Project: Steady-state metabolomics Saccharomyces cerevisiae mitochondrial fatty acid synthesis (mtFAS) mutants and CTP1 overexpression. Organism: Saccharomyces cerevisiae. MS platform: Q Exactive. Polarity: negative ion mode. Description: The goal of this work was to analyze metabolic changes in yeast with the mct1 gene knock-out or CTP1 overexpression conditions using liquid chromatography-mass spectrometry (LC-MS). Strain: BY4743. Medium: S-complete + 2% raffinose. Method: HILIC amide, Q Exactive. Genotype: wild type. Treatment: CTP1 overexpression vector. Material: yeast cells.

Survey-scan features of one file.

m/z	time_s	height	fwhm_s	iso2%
661.193	775	2.4e6	5	-
577.161	775	3.6e6	5	-
119.035	775	2.5e6	2	-
633.208	775	6.9e6	7	-
101.025	775	5.6e6	1	-
143.035	775	5.1e6	6	-
647.204	775	3.1e6	6	-
563.138	775	2.6e6	7	-
540.142	776	9.9e6	8	-
503.112	776	9.9e6	9	-
604.147	776	6.8e6	11	-
601.190	776	3.4e6	6	-
304.061	777	3.8e6	8	-
83.014	777	2.4e6	4	-
503.536	777	2.2e6	5	-
305.069	777	7.3e6	8	-
96.961	777	5.9e6	1	-
925.746	777	3.4e6	4	-
272.089	778	2.9e6	8	-
113.025	778	1.0e7	4	-
504.151	778	6.9e6	2	-
925.245	778	6.9e6	4	-
111.009	778	9.9e6	5	-
427.074	778	7.4e6	7	-
243.044	778	4.5e6	6	-
83.014	778	2.6e6	2	-
131.035	778	2.4e6	11	-
762.208	779	2.6e6	9	-
96.960	779	1.2e7	2	-
143.035	779	8.1e6	28	-
288.080	779	3.2e6	10	-
113.025	779	1.1e7	25	-
241.012	779	4.5e6	8	-
421.075	779	2.8e6	5	-
141.020	779	2.3e6	2	-
603.088	779	2.2e6	7	-
101.025	780	1.1e7	17	-
89.024	780	7.0e6	6	-
96.960	780	1.3e7	1	-
71.014	780	4.7e6	8	-
